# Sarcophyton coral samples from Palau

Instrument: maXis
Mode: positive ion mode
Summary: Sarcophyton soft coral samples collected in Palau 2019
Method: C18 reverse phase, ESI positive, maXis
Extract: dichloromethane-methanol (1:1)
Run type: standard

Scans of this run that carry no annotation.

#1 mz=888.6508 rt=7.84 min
[m/z:104.0769 | relInt:43; m/z:184.0517 | relInt:28; m/z:464.3487 | relInt:8; m/z:482.3558 | relInt:33; m/z:483.3586 | relInt:17; m/z:510.3886 | relInt:31; m/z:511.3928 | relInt:8; m/z:520.5100 | relInt:7; m/z:870.6442 | relInt:9; m/z:888.6534 | relInt:100]

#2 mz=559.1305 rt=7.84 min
[m/z:138.0071 | relInt:4; m/z:184.8634 | relInt:5; m/z:242.8312 | relInt:4; m/z:310.8374 | relInt:4; m/z:518.9770 | relInt:4; m/z:559.1266 | relInt:100]

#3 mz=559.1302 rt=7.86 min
[m/z:109.0740 | relInt:4; m/z:184.8676 | relInt:4; m/z:559.1281 | relInt:100]

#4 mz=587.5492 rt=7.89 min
[m/z:128.9279 | relInt:4; m/z:339.1809 | relInt:5; m/z:502.4868 | relInt:4; m/z:558.0129 | relInt:7; m/z:587.5491 | relInt:100]

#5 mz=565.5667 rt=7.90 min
[m/z:281.2823 | relInt:27; m/z:282.2679 | relInt:85; m/z:283.2669 | relInt:21; m/z:299.2935 | relInt:24; m/z:309.3142 | relInt:21; m/z:310.2985 | relInt:100; m/z:311.2997 | relInt:25; m/z:327.3255 | relInt:31; m/z:328.3281 | relInt:5; m/z:565.5611 | relInt:13]

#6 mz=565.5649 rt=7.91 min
[m/z:64.9414 | relInt:6; m/z:281.2874 | relInt:16; m/z:282.2653 | relInt:86; m/z:283.2702 | relInt:23; m/z:299.2932 | relInt:32; m/z:300.2912 | relInt:8; m/z:309.3151 | relInt:24; m/z:310.3000 | relInt:100; m/z:311.3029 | relInt:28; m/z:327.3252 | relInt:15]

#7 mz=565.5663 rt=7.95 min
[m/z:281.2779 | relInt:15; m/z:282.2661 | relInt:100; m/z:283.2681 | relInt:18; m/z:299.2906 | relInt:18; m/z:300.2991 | relInt:10; m/z:309.3136 | relInt:9; m/z:310.2987 | relInt:82; m/z:311.3007 | relInt:19; m/z:327.3290 | relInt:24; m/z:565.5670 | relInt:18]

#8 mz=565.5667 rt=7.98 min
[m/z:281.2874 | relInt:18; m/z:282.2649 | relInt:87; m/z:283.2722 | relInt:10; m/z:299.2909 | relInt:18; m/z:300.3035 | relInt:7; m/z:309.3134 | relInt:23; m/z:310.2979 | relInt:100; m/z:311.3029 | relInt:20; m/z:327.3255 | relInt:23; m/z:328.3272 | relInt:10]

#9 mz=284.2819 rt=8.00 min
[m/z:91.0174 | relInt:8; m/z:116.0785 | relInt:7; m/z:123.0515 | relInt:7; m/z:161.0683 | relInt:10; m/z:169.0762 | relInt:9; m/z:171.0932 | relInt:8; m/z:175.0913 | relInt:9; m/z:183.0963 | relInt:10; m/z:240.2514 | relInt:15; m/z:284.2809 | relInt:100]

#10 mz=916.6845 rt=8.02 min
[m/z:104.0765 | relInt:52; m/z:105.0800 | relInt:9; m/z:184.0511 | relInt:25; m/z:492.3785 | relInt:8; m/z:510.3907 | relInt:59; m/z:511.3875 | relInt:12; m/z:548.5358 | relInt:9; m/z:572.3395 | relInt:9; m/z:898.6876 | relInt:10; m/z:916.6836 | relInt:100]

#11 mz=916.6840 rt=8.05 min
[m/z:104.0757 | relInt:55; m/z:184.0517 | relInt:16; m/z:368.0404 | relInt:7; m/z:510.3854 | relInt:51; m/z:511.3906 | relInt:17; m/z:548.5356 | relInt:9; m/z:549.5445 | relInt:6; m/z:898.6722 | relInt:7; m/z:899.6809 | relInt:9; m/z:916.6826 | relInt:100]

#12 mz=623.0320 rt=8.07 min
[m/z:331.9433 | relInt:10; m/z:393.9629 | relInt:19; m/z:413.9715 | relInt:12; m/z:415.9667 | relInt:11; m/z:455.9808 | relInt:17; m/z:475.9897 | relInt:18; m/z:477.9854 | relInt:33; m/z:540.0037 | relInt:83; m/z:558.0153 | relInt:25; m/z:623.0328 | relInt:100]

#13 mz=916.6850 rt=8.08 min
[m/z:104.0763 | relInt:27; m/z:184.0509 | relInt:9; m/z:492.3646 | relInt:4; m/z:510.3907 | relInt:45; m/z:511.3950 | relInt:17; m/z:530.5236 | relInt:5; m/z:548.5344 | relInt:8; m/z:572.3464 | relInt:5; m/z:898.6700 | relInt:8; m/z:916.6835 | relInt:100]

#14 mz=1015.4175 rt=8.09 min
[m/z:291.1804 | relInt:1; m/z:331.1790 | relInt:1; m/z:332.1862 | relInt:1; m/z:339.1831 | relInt:1; m/z:355.1616 | relInt:1; m/z:369.1574 | relInt:1; m/z:395.0132 | relInt:1; m/z:451.2497 | relInt:1; m/z:606.9108 | relInt:1; m/z:1015.4163 | relInt:100]

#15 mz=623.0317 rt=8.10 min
[m/z:331.9429 | relInt:10; m/z:393.9637 | relInt:19; m/z:413.9702 | relInt:12; m/z:415.9651 | relInt:12; m/z:455.9823 | relInt:15; m/z:475.9899 | relInt:21; m/z:477.9841 | relInt:32; m/z:540.0036 | relInt:83; m/z:558.0152 | relInt:27; m/z:623.0316 | relInt:100]

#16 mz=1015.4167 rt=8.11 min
[m/z:226.9255 | relInt:1; m/z:287.9839 | relInt:1; m/z:373.1924 | relInt:1; m/z:391.0304 | relInt:2; m/z:616.7808 | relInt:1; m/z:619.2793 | relInt:1; m/z:933.6202 | relInt:1; m/z:1012.5386 | relInt:1; m/z:1012.5970 | relInt:1; m/z:1015.4163 | relInt:100]

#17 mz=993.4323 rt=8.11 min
[m/z:83.0514 | relInt:12; m/z:101.0648 | relInt:30; m/z:148.9991 | relInt:100; m/z:149.9996 | relInt:9; m/z:167.0094 | relInt:18; m/z:231.0837 | relInt:23; m/z:249.0959 | relInt:35; m/z:331.1797 | relInt:21; m/z:349.1926 | relInt:15; m/z:497.2155 | relInt:20]

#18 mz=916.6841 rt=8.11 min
[m/z:104.0762 | relInt:45; m/z:184.0521 | relInt:13; m/z:492.3774 | relInt:8; m/z:510.3895 | relInt:50; m/z:511.3942 | relInt:11; m/z:530.5342 | relInt:6; m/z:548.5396 | relInt:8; m/z:549.5388 | relInt:5; m/z:914.6552 | relInt:7; m/z:916.6782 | relInt:100]

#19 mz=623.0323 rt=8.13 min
[m/z:331.9444 | relInt:10; m/z:393.9624 | relInt:16; m/z:413.9705 | relInt:13; m/z:415.9661 | relInt:11; m/z:455.9828 | relInt:17; m/z:475.9896 | relInt:18; m/z:477.9848 | relInt:32; m/z:540.0040 | relInt:89; m/z:558.0145 | relInt:28; m/z:623.0315 | relInt:100]

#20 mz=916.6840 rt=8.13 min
[m/z:104.0764 | relInt:64; m/z:184.0516 | relInt:19; m/z:510.3880 | relInt:45; m/z:511.3853 | relInt:18; m/z:512.3896 | relInt:8; m/z:548.5405 | relInt:13; m/z:572.3524 | relInt:14; m/z:898.6846 | relInt:9; m/z:914.6565 | relInt:7; m/z:916.6816 | relInt:100]

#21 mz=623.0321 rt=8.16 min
[m/z:393.9629 | relInt:18; m/z:413.9697 | relInt:10; m/z:415.9652 | relInt:11; m/z:455.9824 | relInt:16; m/z:475.9888 | relInt:17; m/z:477.9858 | relInt:32; m/z:540.0034 | relInt:74; m/z:541.0049 | relInt:9; m/z:558.0145 | relInt:23; m/z:623.0315 | relInt:100]

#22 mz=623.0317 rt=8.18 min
[m/z:393.9626 | relInt:19; m/z:413.9693 | relInt:11; m/z:415.9653 | relInt:12; m/z:455.9830 | relInt:19; m/z:475.9898 | relInt:19; m/z:477.9847 | relInt:33; m/z:540.0040 | relInt:88; m/z:541.0062 | relInt:11; m/z:558.0152 | relInt:31; m/z:623.0314 | relInt:100]

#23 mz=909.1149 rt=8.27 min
[m/z:390.0142 | relInt:2; m/z:445.2578 | relInt:2; m/z:470.7455 | relInt:2; m/z:473.2949 | relInt:3; m/z:518.4900 | relInt:3; m/z:520.5145 | relInt:2; m/z:538.5153 | relInt:2; m/z:851.5595 | relInt:16; m/z:852.5732 | relInt:6; m/z:909.1190 | relInt:100]

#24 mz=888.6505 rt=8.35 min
[m/z:104.0760 | relInt:39; m/z:184.0521 | relInt:27; m/z:482.3522 | relInt:39; m/z:483.3569 | relInt:8; m/z:510.3868 | relInt:35; m/z:511.3922 | relInt:11; m/z:520.5081 | relInt:7; m/z:572.3417 | relInt:6; m/z:870.6373 | relInt:8; m/z:888.6489 | relInt:100]

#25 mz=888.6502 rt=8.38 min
[m/z:104.0765 | relInt:42; m/z:184.0518 | relInt:18; m/z:482.3581 | relInt:22; m/z:483.3592 | relInt:11; m/z:510.3919 | relInt:24; m/z:511.3965 | relInt:10; m/z:520.5059 | relInt:4; m/z:701.6058 | relInt:7; m/z:870.6390 | relInt:11; m/z:888.6539 | relInt:100]

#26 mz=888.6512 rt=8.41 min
[m/z:104.0758 | relInt:48; m/z:184.0534 | relInt:21; m/z:482.3580 | relInt:32; m/z:510.3897 | relInt:27; m/z:511.3920 | relInt:11; m/z:520.5057 | relInt:9; m/z:544.3139 | relInt:6; m/z:701.6058 | relInt:9; m/z:870.6443 | relInt:6; m/z:888.6503 | relInt:100]

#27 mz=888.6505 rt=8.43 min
[m/z:104.0766 | relInt:37; m/z:184.0525 | relInt:23; m/z:482.3576 | relInt:30; m/z:483.3582 | relInt:9; m/z:510.3944 | relInt:25; m/z:511.3939 | relInt:8; m/z:701.6090 | relInt:8; m/z:870.6422 | relInt:13; m/z:871.6450 | relInt:9; m/z:888.6485 | relInt:100]

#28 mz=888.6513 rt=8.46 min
[m/z:104.0763 | relInt:60; m/z:184.0531 | relInt:33; m/z:464.3495 | relInt:9; m/z:482.3579 | relInt:33; m/z:483.3633 | relInt:9; m/z:510.3895 | relInt:31; m/z:511.3930 | relInt:8; m/z:572.3411 | relInt:9; m/z:870.6412 | relInt:11; m/z:888.6518 | relInt:100]

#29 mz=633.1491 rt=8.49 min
[m/z:90.9446 | relInt:2; m/z:158.9407 | relInt:1; m/z:184.8665 | relInt:3; m/z:294.8502 | relInt:2; m/z:362.8397 | relInt:1; m/z:633.1500 | relInt:100]

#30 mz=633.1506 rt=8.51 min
[m/z:91.0240 | relInt:1; m/z:109.0360 | relInt:1; m/z:223.0489 | relInt:1; m/z:225.0289 | relInt:1; m/z:356.0569 | relInt:1; m/z:357.0587 | relInt:2; m/z:358.0633 | relInt:1; m/z:361.0158 | relInt:1; m/z:413.2572 | relInt:1; m/z:633.1500 | relInt:100]

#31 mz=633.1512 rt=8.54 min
[m/z:163.0542 | relInt:2; m/z:175.0889 | relInt:2; m/z:184.8672 | relInt:6; m/z:187.0946 | relInt:3; m/z:209.1130 | relInt:2; m/z:300.0615 | relInt:2; m/z:321.1712 | relInt:4; m/z:339.1832 | relInt:2; m/z:631.4850 | relInt:3; m/z:633.1517 | relInt:100]

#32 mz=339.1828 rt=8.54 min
[m/z:121.0402 | relInt:5; m/z:133.0729 | relInt:4; m/z:256.2483 | relInt:100; m/z:257.2501 | relInt:19; m/z:296.3222 | relInt:8; m/z:298.9067 | relInt:4]

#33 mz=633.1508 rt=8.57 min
[m/z:203.0562 | relInt:5; m/z:294.8525 | relInt:5; m/z:319.2140 | relInt:5; m/z:346.7777 | relInt:7; m/z:362.8396 | relInt:6; m/z:433.2430 | relInt:6; m/z:633.1508 | relInt:100]

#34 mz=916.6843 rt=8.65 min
[m/z:104.0766 | relInt:41; m/z:184.0530 | relInt:31; m/z:510.3874 | relInt:60; m/z:511.3916 | relInt:14; m/z:549.5431 | relInt:8; m/z:572.3420 | relInt:10; m/z:610.6134 | relInt:6; m/z:898.6697 | relInt:11; m/z:899.6649 | relInt:9; m/z:916.6890 | relInt:100]

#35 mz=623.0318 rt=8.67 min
[m/z:393.9629 | relInt:19; m/z:413.9696 | relInt:11; m/z:415.9644 | relInt:11; m/z:455.9823 | relInt:17; m/z:475.9895 | relInt:20; m/z:477.9847 | relInt:33; m/z:540.0035 | relInt:92; m/z:541.0087 | relInt:10; m/z:558.0159 | relInt:30; m/z:623.0320 | relInt:100]

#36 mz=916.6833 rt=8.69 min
[m/z:104.0755 | relInt:33; m/z:184.0514 | relInt:30; m/z:185.0556 | relInt:6; m/z:226.9329 | relInt:7; m/z:510.3859 | relInt:45; m/z:511.3938 | relInt:20; m/z:548.5383 | relInt:11; m/z:572.3488 | relInt:16; m/z:898.6682 | relInt:11; m/z:916.6830 | relInt:100]

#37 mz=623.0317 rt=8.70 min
[m/z:331.9429 | relInt:10; m/z:393.9632 | relInt:16; m/z:413.9713 | relInt:9; m/z:415.9656 | relInt:10; m/z:455.9832 | relInt:15; m/z:475.9899 | relInt:17; m/z:477.9841 | relInt:30; m/z:540.0038 | relInt:78; m/z:558.0145 | relInt:25; m/z:623.0322 | relInt:100]

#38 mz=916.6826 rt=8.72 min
[m/z:104.0768 | relInt:23; m/z:166.0409 | relInt:5; m/z:184.0533 | relInt:24; m/z:184.8661 | relInt:6; m/z:360.3143 | relInt:13; m/z:413.2585 | relInt:11; m/z:510.3868 | relInt:48; m/z:511.3904 | relInt:11; m/z:898.6718 | relInt:19; m/z:916.6808 | relInt:100]

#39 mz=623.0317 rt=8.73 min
[m/z:393.9630 | relInt:18; m/z:413.9697 | relInt:11; m/z:415.9660 | relInt:12; m/z:455.9833 | relInt:16; m/z:475.9886 | relInt:18; m/z:477.9861 | relInt:30; m/z:540.0042 | relInt:83; m/z:541.0063 | relInt:12; m/z:558.0133 | relInt:26; m/z:623.0311 | relInt:100]

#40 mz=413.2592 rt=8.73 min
[m/z:119.0560 | relInt:18; m/z:158.0846 | relInt:4; m/z:170.9823 | relInt:17; m/z:184.8666 | relInt:7; m/z:188.9953 | relInt:22; m/z:301.1282 | relInt:64; m/z:302.1298 | relInt:5; m/z:413.2596 | relInt:100]

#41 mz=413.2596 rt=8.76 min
[m/z:80.9140 | relInt:2; m/z:90.9464 | relInt:2; m/z:170.9824 | relInt:9; m/z:184.8694 | relInt:2; m/z:188.9955 | relInt:17; m/z:189.9973 | relInt:3; m/z:301.1278 | relInt:61; m/z:302.1311 | relInt:6; m/z:353.1035 | relInt:2; m/z:413.2590 | relInt:100]

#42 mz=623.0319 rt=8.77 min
[m/z:393.9626 | relInt:16; m/z:413.9702 | relInt:9; m/z:415.9663 | relInt:9; m/z:455.9832 | relInt:14; m/z:475.9892 | relInt:19; m/z:477.9855 | relInt:31; m/z:540.0045 | relInt:81; m/z:541.0079 | relInt:9; m/z:558.0153 | relInt:27; m/z:623.0319 | relInt:100]

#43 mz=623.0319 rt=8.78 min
[m/z:331.9423 | relInt:11; m/z:393.9626 | relInt:19; m/z:413.9697 | relInt:10; m/z:415.9653 | relInt:11; m/z:455.9821 | relInt:16; m/z:475.9892 | relInt:20; m/z:477.9841 | relInt:30; m/z:540.0034 | relInt:82; m/z:558.0152 | relInt:27; m/z:623.0311 | relInt:100]

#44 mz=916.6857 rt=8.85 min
[m/z:72.0449 | relInt:7; m/z:104.0753 | relInt:51; m/z:169.1747 | relInt:7; m/z:184.0513 | relInt:20; m/z:284.8013 | relInt:8; m/z:339.1847 | relInt:9; m/z:510.3871 | relInt:59; m/z:511.3884 | relInt:11; m/z:899.6738 | relInt:9; m/z:916.6882 | relInt:100]

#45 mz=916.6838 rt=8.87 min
[m/z:104.0776 | relInt:37; m/z:184.0531 | relInt:26; m/z:284.8012 | relInt:10; m/z:492.3794 | relInt:9; m/z:510.3874 | relInt:54; m/z:511.3923 | relInt:19; m/z:572.3488 | relInt:9; m/z:898.6794 | relInt:7; m/z:899.6667 | relInt:8; m/z:916.6817 | relInt:100]

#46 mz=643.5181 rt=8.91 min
[m/z:262.2376 | relInt:32; m/z:263.2422 | relInt:11; m/z:280.2480 | relInt:15; m/z:284.8009 | relInt:13; m/z:500.4814 | relInt:64; m/z:501.4840 | relInt:14; m/z:502.4914 | relInt:14; m/z:518.4893 | relInt:100; m/z:519.4919 | relInt:31; m/z:520.5007 | relInt:21]

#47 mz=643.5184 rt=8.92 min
[m/z:262.2378 | relInt:31; m/z:280.2497 | relInt:18; m/z:281.2539 | relInt:6; m/z:500.4811 | relInt:62; m/z:501.4821 | relInt:21; m/z:502.4921 | relInt:7; m/z:518.4907 | relInt:100; m/z:519.4940 | relInt:37; m/z:520.5070 | relInt:12; m/z:641.4204 | relInt:9]

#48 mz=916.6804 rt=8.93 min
[m/z:86.0639 | relInt:11; m/z:104.0765 | relInt:33; m/z:184.0476 | relInt:11; m/z:184.8645 | relInt:6; m/z:446.7057 | relInt:7; m/z:510.3909 | relInt:68; m/z:511.3875 | relInt:11; m/z:572.3524 | relInt:11; m/z:899.6703 | relInt:10; m/z:916.6845 | relInt:100]

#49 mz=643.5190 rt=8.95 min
[m/z:184.8678 | relInt:11; m/z:262.2370 | relInt:43; m/z:263.2441 | relInt:12; m/z:280.2483 | relInt:29; m/z:500.4797 | relInt:76; m/z:501.4845 | relInt:47; m/z:502.4902 | relInt:13; m/z:518.4908 | relInt:100; m/z:519.4972 | relInt:39; m/z:520.4989 | relInt:15]

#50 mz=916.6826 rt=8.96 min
[m/z:104.0762 | relInt:42; m/z:184.0501 | relInt:10; m/z:184.8705 | relInt:10; m/z:259.1530 | relInt:10; m/z:284.8122 | relInt:8; m/z:398.2788 | relInt:10; m/z:510.3874 | relInt:45; m/z:511.4027 | relInt:16; m/z:898.6829 | relInt:10; m/z:916.6874 | relInt:100]

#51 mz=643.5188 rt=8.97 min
[m/z:184.8667 | relInt:12; m/z:262.2392 | relInt:55; m/z:264.2533 | relInt:9; m/z:280.2513 | relInt:33; m/z:500.4783 | relInt:68; m/z:501.4829 | relInt:24; m/z:502.4929 | relInt:18; m/z:518.4907 | relInt:100; m/z:519.4946 | relInt:29; m/z:520.5064 | relInt:14]

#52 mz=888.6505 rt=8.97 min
[m/z:104.0756 | relInt:52; m/z:184.0531 | relInt:22; m/z:184.8663 | relInt:8; m/z:482.3571 | relInt:30; m/z:483.3577 | relInt:9; m/z:510.3920 | relInt:17; m/z:511.3962 | relInt:11; m/z:701.6096 | relInt:9; m/z:870.6391 | relInt:9; m/z:888.6526 | relInt:100]

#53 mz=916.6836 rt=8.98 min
[m/z:104.0768 | relInt:37; m/z:184.0524 | relInt:14; m/z:209.0586 | relInt:7; m/z:284.7980 | relInt:17; m/z:339.1783 | relInt:7; m/z:510.3893 | relInt:35; m/z:511.3938 | relInt:14; m/z:898.6695 | relInt:8; m/z:899.6837 | relInt:7; m/z:916.6818 | relInt:100]

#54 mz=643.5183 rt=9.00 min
[m/z:184.8670 | relInt:10; m/z:262.2384 | relInt:65; m/z:263.2406 | relInt:19; m/z:280.2474 | relInt:31; m/z:500.4783 | relInt:91; m/z:501.4832 | relInt:32; m/z:502.4911 | relInt:9; m/z:518.4879 | relInt:100; m/z:519.4952 | relInt:35; m/z:520.4999 | relInt:13]

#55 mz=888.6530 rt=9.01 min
[m/z:104.0765 | relInt:47; m/z:184.0519 | relInt:27; m/z:284.8015 | relInt:7; m/z:464.3441 | relInt:6; m/z:482.3559 | relInt:33; m/z:483.3629 | relInt:16; m/z:510.3886 | relInt:33; m/z:519.4880 | relInt:6; m/z:701.6037 | relInt:7; m/z:888.6525 | relInt:100]

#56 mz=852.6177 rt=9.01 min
[m/z:141.1362 | relInt:7; m/z:184.0497 | relInt:18; m/z:216.9047 | relInt:8; m/z:253.2774 | relInt:8; m/z:284.8044 | relInt:8; m/z:428.3148 | relInt:7; m/z:667.6057 | relInt:100; m/z:668.6097 | relInt:35; m/z:669.6146 | relInt:18; m/z:687.4824 | relInt:8]

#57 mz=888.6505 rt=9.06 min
[m/z:104.0765 | relInt:45; m/z:184.0496 | relInt:20; m/z:284.8021 | relInt:7; m/z:482.3566 | relInt:28; m/z:483.3614 | relInt:7; m/z:510.3848 | relInt:32; m/z:511.4006 | relInt:13; m/z:870.6433 | relInt:8; m/z:871.6619 | relInt:8; m/z:888.6509 | relInt:100]

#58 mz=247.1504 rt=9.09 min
[m/z:83.0249 | relInt:8; m/z:107.0294 | relInt:13; m/z:124.0588 | relInt:100; m/z:145.9364 | relInt:6; m/z:148.0643 | relInt:11; m/z:165.0880 | relInt:5; m/z:189.0894 | relInt:6; m/z:228.2156 | relInt:5]

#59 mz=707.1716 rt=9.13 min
[m/z:184.8665 | relInt:2; m/z:281.0384 | relInt:1; m/z:284.8020 | relInt:2; m/z:299.0471 | relInt:1; m/z:355.0588 | relInt:1; m/z:356.0599 | relInt:2; m/z:357.0528 | relInt:3; m/z:446.7056 | relInt:2; m/z:705.4648 | relInt:1; m/z:707.1691 | relInt:100]

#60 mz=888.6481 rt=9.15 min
[m/z:104.0767 | relInt:48; m/z:184.0520 | relInt:29; m/z:464.3531 | relInt:8; m/z:482.3585 | relInt:22; m/z:510.3878 | relInt:27; m/z:511.3932 | relInt:16; m/z:572.3593 | relInt:10; m/z:701.6021 | relInt:10; m/z:871.6313 | relInt:8; m/z:888.6471 | relInt:100]

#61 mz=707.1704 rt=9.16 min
[m/z:90.9423 | relInt:2; m/z:284.8010 | relInt:3; m/z:339.1798 | relInt:3; m/z:342.7605 | relInt:4; m/z:355.0648 | relInt:3; m/z:357.0569 | relInt:3; m/z:371.1742 | relInt:2; m/z:446.7061 | relInt:3; m/z:645.0445 | relInt:3; m/z:707.1707 | relInt:100]

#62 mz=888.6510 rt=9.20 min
[m/z:104.0772 | relInt:47; m/z:105.0783 | relInt:16; m/z:162.8820 | relInt:7; m/z:184.0516 | relInt:24; m/z:342.7632 | relInt:9; m/z:482.3566 | relInt:26; m/z:510.3943 | relInt:19; m/z:701.6052 | relInt:13; m/z:870.6450 | relInt:17; m/z:888.6537 | relInt:100]

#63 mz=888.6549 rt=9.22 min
[m/z:104.0767 | relInt:38; m/z:184.0519 | relInt:32; m/z:184.8672 | relInt:13; m/z:346.7806 | relInt:9; m/z:482.3586 | relInt:43; m/z:510.3850 | relInt:28; m/z:511.3957 | relInt:9; m/z:701.6138 | relInt:9; m/z:870.6320 | relInt:13; m/z:888.6522 | relInt:100]

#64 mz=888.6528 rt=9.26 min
[m/z:104.0778 | relInt:26; m/z:105.0811 | relInt:7; m/z:184.0498 | relInt:16; m/z:284.7951 | relInt:18; m/z:482.3559 | relInt:35; m/z:483.3522 | relInt:12; m/z:510.3957 | relInt:20; m/z:511.3869 | relInt:9; m/z:886.6249 | relInt:7; m/z:888.6544 | relInt:100]

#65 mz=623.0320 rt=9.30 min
[m/z:331.9433 | relInt:10; m/z:393.9635 | relInt:19; m/z:413.9709 | relInt:13; m/z:415.9664 | relInt:11; m/z:455.9828 | relInt:19; m/z:475.9893 | relInt:18; m/z:477.9857 | relInt:30; m/z:540.0041 | relInt:86; m/z:558.0153 | relInt:30; m/z:623.0317 | relInt:100]

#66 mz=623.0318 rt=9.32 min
[m/z:331.9436 | relInt:11; m/z:393.9628 | relInt:21; m/z:413.9703 | relInt:13; m/z:415.9665 | relInt:13; m/z:455.9825 | relInt:18; m/z:475.9904 | relInt:18; m/z:477.9855 | relInt:34; m/z:540.0040 | relInt:85; m/z:558.0145 | relInt:31; m/z:623.0319 | relInt:100]

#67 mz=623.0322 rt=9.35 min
[m/z:331.9419 | relInt:10; m/z:393.9635 | relInt:21; m/z:413.9706 | relInt:16; m/z:415.9677 | relInt:12; m/z:455.9826 | relInt:16; m/z:475.9890 | relInt:19; m/z:477.9849 | relInt:33; m/z:540.0035 | relInt:91; m/z:558.0164 | relInt:29; m/z:623.0319 | relInt:100]

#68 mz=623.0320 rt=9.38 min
[m/z:331.9437 | relInt:10; m/z:393.9624 | relInt:19; m/z:413.9696 | relInt:12; m/z:415.9659 | relInt:12; m/z:455.9816 | relInt:15; m/z:475.9895 | relInt:18; m/z:477.9847 | relInt:34; m/z:540.0035 | relInt:84; m/z:558.0152 | relInt:27; m/z:623.0320 | relInt:100]

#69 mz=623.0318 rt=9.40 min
[m/z:331.9432 | relInt:10; m/z:393.9633 | relInt:19; m/z:413.9706 | relInt:13; m/z:415.9645 | relInt:14; m/z:455.9830 | relInt:16; m/z:475.9896 | relInt:19; m/z:477.9846 | relInt:33; m/z:540.0036 | relInt:86; m/z:558.0148 | relInt:27; m/z:623.0322 | relInt:100]

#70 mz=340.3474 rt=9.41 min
[m/z:88.0440 | relInt:4; m/z:100.0432 | relInt:4; m/z:102.0599 | relInt:3; m/z:124.9942 | relInt:3; m/z:130.0908 | relInt:2; m/z:296.3189 | relInt:4; m/z:340.3472 | relInt:100]

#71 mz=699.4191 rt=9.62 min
[m/z:107.9354 | relInt:2; m/z:184.8652 | relInt:3; m/z:226.9336 | relInt:3; m/z:284.8062 | relInt:2; m/z:439.1995 | relInt:3; m/z:495.2572 | relInt:16; m/z:496.2589 | relInt:6; m/z:497.2540 | relInt:2; m/z:513.2756 | relInt:1; m/z:699.4175 | relInt:100]

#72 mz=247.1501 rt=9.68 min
[m/z:83.0269 | relInt:7; m/z:107.0369 | relInt:4; m/z:124.0588 | relInt:100; m/z:125.0619 | relInt:7; m/z:148.0618 | relInt:24; m/z:149.0647 | relInt:5; m/z:165.0930 | relInt:12; m/z:177.0731 | relInt:4]

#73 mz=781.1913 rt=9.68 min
[m/z:223.0459 | relInt:3; m/z:284.8039 | relInt:3; m/z:285.9946 | relInt:2; m/z:299.0511 | relInt:2; m/z:355.0582 | relInt:6; m/z:356.0599 | relInt:5; m/z:357.0633 | relInt:2; m/z:373.0873 | relInt:3; m/z:430.0901 | relInt:2; m/z:781.1912 | relInt:100]

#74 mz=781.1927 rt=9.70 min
[m/z:284.8008 | relInt:2; m/z:284.9964 | relInt:2; m/z:355.0591 | relInt:3; m/z:356.0603 | relInt:4; m/z:357.0565 | relInt:5; m/z:359.0196 | relInt:2; m/z:360.0201 | relInt:2; m/z:361.0140 | relInt:2; m/z:371.0899 | relInt:3; m/z:781.1911 | relInt:100]

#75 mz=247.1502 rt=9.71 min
[m/z:107.0293 | relInt:7; m/z:124.0584 | relInt:100; m/z:125.0605 | relInt:5; m/z:146.0486 | relInt:4; m/z:148.0602 | relInt:13; m/z:161.1108 | relInt:4; m/z:165.0902 | relInt:16; m/z:212.8615 | relInt:4]

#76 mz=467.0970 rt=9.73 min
[m/z:128.9263 | relInt:2; m/z:162.8827 | relInt:2; m/z:184.8664 | relInt:11; m/z:284.8051 | relInt:3; m/z:465.2154 | relInt:2; m/z:465.2800 | relInt:2; m/z:467.0969 | relInt:100]

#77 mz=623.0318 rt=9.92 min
[m/z:393.9617 | relInt:23; m/z:413.9702 | relInt:13; m/z:415.9655 | relInt:13; m/z:455.9821 | relInt:15; m/z:475.9888 | relInt:19; m/z:477.9861 | relInt:33; m/z:540.0033 | relInt:86; m/z:541.0067 | relInt:13; m/z:558.0132 | relInt:26; m/z:623.0316 | relInt:100]

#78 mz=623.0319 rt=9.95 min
[m/z:331.9448 | relInt:10; m/z:393.9627 | relInt:19; m/z:413.9704 | relInt:13; m/z:415.9659 | relInt:14; m/z:455.9843 | relInt:21; m/z:475.9901 | relInt:21; m/z:477.9852 | relInt:34; m/z:540.0048 | relInt:94; m/z:558.0155 | relInt:30; m/z:623.0312 | relInt:100]

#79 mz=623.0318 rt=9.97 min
[m/z:393.9633 | relInt:19; m/z:413.9698 | relInt:12; m/z:415.9646 | relInt:12; m/z:455.9828 | relInt:14; m/z:475.9890 | relInt:19; m/z:477.9856 | relInt:30; m/z:540.0037 | relInt:80; m/z:541.0059 | relInt:10; m/z:558.0143 | relInt:30; m/z:623.0318 | relInt:100]

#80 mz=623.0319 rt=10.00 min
[m/z:331.9438 | relInt:11; m/z:393.9632 | relInt:22; m/z:413.9696 | relInt:13; m/z:415.9676 | relInt:10; m/z:455.9828 | relInt:18; m/z:475.9907 | relInt:19; m/z:477.9842 | relInt:35; m/z:540.0037 | relInt:94; m/z:558.0137 | relInt:31; m/z:623.0312 | relInt:100]

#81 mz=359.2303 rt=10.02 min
[m/z:143.0574 | relInt:5; m/z:159.0956 | relInt:5; m/z:175.0863 | relInt:6; m/z:184.8662 | relInt:23; m/z:195.9550 | relInt:5; m/z:240.1573 | relInt:5; m/z:303.1798 | relInt:5; m/z:357.1943 | relInt:22; m/z:359.2308 | relInt:100]

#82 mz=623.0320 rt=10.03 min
[m/z:331.9426 | relInt:10; m/z:393.9625 | relInt:16; m/z:413.9684 | relInt:11; m/z:415.9657 | relInt:12; m/z:455.9826 | relInt:16; m/z:475.9886 | relInt:16; m/z:477.9856 | relInt:30; m/z:540.0038 | relInt:79; m/z:558.0165 | relInt:26; m/z:623.0316 | relInt:100]

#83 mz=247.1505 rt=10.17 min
[m/z:107.0300 | relInt:10; m/z:124.0585 | relInt:100; m/z:135.9408 | relInt:6; m/z:148.0621 | relInt:26; m/z:165.0900 | relInt:14; m/z:181.9565 | relInt:7]

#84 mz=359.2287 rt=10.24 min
[m/z:132.9611 | relInt:6; m/z:133.9487 | relInt:4; m/z:173.0710 | relInt:5; m/z:331.1862 | relInt:5; m/z:357.1955 | relInt:26; m/z:359.2310 | relInt:100]

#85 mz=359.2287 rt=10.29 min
[m/z:90.9467 | relInt:9; m/z:109.0719 | relInt:10; m/z:144.9938 | relInt:5; m/z:202.1531 | relInt:5; m/z:357.1989 | relInt:20; m/z:359.2293 | relInt:100]

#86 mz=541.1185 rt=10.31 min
[m/z:147.0402 | relInt:2; m/z:281.0362 | relInt:2; m/z:282.2649 | relInt:2; m/z:283.0324 | relInt:4; m/z:299.0508 | relInt:4; m/z:300.0507 | relInt:4; m/z:301.0474 | relInt:6; m/z:302.0448 | relInt:2; m/z:499.2743 | relInt:2; m/z:541.1193 | relInt:100]

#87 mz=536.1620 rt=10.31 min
[m/z:147.0406 | relInt:16; m/z:149.0198 | relInt:31; m/z:167.0320 | relInt:26; m/z:239.0797 | relInt:16; m/z:281.0364 | relInt:58; m/z:282.2656 | relInt:17; m/z:299.0490 | relInt:100; m/z:300.0508 | relInt:36; m/z:301.0468 | relInt:16; m/z:415.0279 | relInt:37]

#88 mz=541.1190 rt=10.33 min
[m/z:147.0419 | relInt:1; m/z:149.0191 | relInt:2; m/z:167.0316 | relInt:2; m/z:281.0343 | relInt:1; m/z:282.0368 | relInt:2; m/z:283.0347 | relInt:3; m/z:299.0482 | relInt:4; m/z:300.0483 | relInt:2; m/z:301.0479 | relInt:5; m/z:541.1184 | relInt:100]

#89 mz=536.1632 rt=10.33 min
[m/z:147.0402 | relInt:14; m/z:149.0194 | relInt:29; m/z:167.0331 | relInt:29; m/z:281.0373 | relInt:45; m/z:282.0364 | relInt:14; m/z:299.0490 | relInt:100; m/z:300.0503 | relInt:24; m/z:301.0482 | relInt:14; m/z:344.9677 | relInt:23; m/z:415.0306 | relInt:22]

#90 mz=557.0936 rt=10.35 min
[m/z:134.9778 | relInt:91; m/z:135.0922 | relInt:76; m/z:193.0597 | relInt:94; m/z:209.0592 | relInt:91; m/z:254.2302 | relInt:97; m/z:281.2845 | relInt:75; m/z:282.2662 | relInt:82; m/z:283.2730 | relInt:100; m/z:355.0553 | relInt:76; m/z:555.2792 | relInt:72]

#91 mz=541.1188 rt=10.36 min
[m/z:223.0772 | relInt:6; m/z:282.2632 | relInt:10; m/z:283.2715 | relInt:10; m/z:301.0458 | relInt:12; m/z:373.1862 | relInt:6; m/z:499.2714 | relInt:6; m/z:500.2686 | relInt:6; m/z:538.2547 | relInt:6; m/z:539.3107 | relInt:9; m/z:541.1164 | relInt:100]

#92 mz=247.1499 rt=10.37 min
[m/z:76.8985 | relInt:6; m/z:80.9159 | relInt:6; m/z:124.0591 | relInt:100; m/z:135.9449 | relInt:16; m/z:137.9362 | relInt:5; m/z:145.9407 | relInt:10; m/z:148.0606 | relInt:24; m/z:154.0465 | relInt:7; m/z:203.1118 | relInt:5; m/z:211.8642 | relInt:7]

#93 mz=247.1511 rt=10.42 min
[m/z:80.9173 | relInt:6; m/z:83.0281 | relInt:5; m/z:107.0306 | relInt:17; m/z:124.0586 | relInt:100; m/z:135.9420 | relInt:6; m/z:148.0595 | relInt:23; m/z:165.0916 | relInt:15; m/z:189.0937 | relInt:6; m/z:194.8445 | relInt:7]

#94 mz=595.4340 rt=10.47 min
[m/z:127.0486 | relInt:18; m/z:175.0897 | relInt:13; m/z:189.1079 | relInt:26; m/z:281.1778 | relInt:12; m/z:299.1865 | relInt:14; m/z:317.2001 | relInt:100; m/z:318.2021 | relInt:16; m/z:339.1834 | relInt:65; m/z:340.1846 | relInt:23; m/z:595.4315 | relInt:58]

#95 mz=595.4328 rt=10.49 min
[m/z:175.0898 | relInt:17; m/z:189.1076 | relInt:18; m/z:241.1422 | relInt:11; m/z:281.1738 | relInt:12; m/z:299.1890 | relInt:22; m/z:317.1992 | relInt:100; m/z:318.2020 | relInt:20; m/z:339.1829 | relInt:75; m/z:340.1852 | relInt:17; m/z:595.4313 | relInt:50]

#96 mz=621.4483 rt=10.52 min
[m/z:175.0898 | relInt:15; m/z:317.1991 | relInt:72; m/z:339.1832 | relInt:58; m/z:393.9642 | relInt:26; m/z:455.9827 | relInt:20; m/z:475.9916 | relInt:26; m/z:477.9836 | relInt:38; m/z:540.0038 | relInt:100; m/z:558.0123 | relInt:30; m/z:621.4464 | relInt:53]

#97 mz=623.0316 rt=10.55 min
[m/z:317.2004 | relInt:11; m/z:339.1818 | relInt:15; m/z:393.9632 | relInt:12; m/z:455.9813 | relInt:13; m/z:475.9885 | relInt:15; m/z:477.9865 | relInt:31; m/z:540.0031 | relInt:73; m/z:558.0142 | relInt:25; m/z:621.4457 | relInt:12; m/z:623.0306 | relInt:100]

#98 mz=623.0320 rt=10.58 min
[m/z:339.1832 | relInt:8; m/z:393.9637 | relInt:19; m/z:413.9684 | relInt:10; m/z:415.9652 | relInt:13; m/z:455.9802 | relInt:15; m/z:475.9913 | relInt:12; m/z:477.9863 | relInt:33; m/z:540.0031 | relInt:81; m/z:558.0145 | relInt:21; m/z:623.0327 | relInt:100]

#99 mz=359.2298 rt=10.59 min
[m/z:90.9436 | relInt:10; m/z:95.0572 | relInt:5; m/z:184.8687 | relInt:8; m/z:190.8839 | relInt:7; m/z:197.0619 | relInt:5; m/z:233.0234 | relInt:6; m/z:357.1471 | relInt:5; m/z:357.1959 | relInt:23; m/z:359.2271 | relInt:100]

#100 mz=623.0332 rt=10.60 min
[m/z:331.9414 | relInt:10; m/z:393.9608 | relInt:18; m/z:455.9833 | relInt:14; m/z:475.9927 | relInt:19; m/z:477.9850 | relInt:29; m/z:540.0051 | relInt:75; m/z:541.0140 | relInt:10; m/z:558.0146 | relInt:27; m/z:621.4546 | relInt:13; m/z:623.0318 | relInt:100]
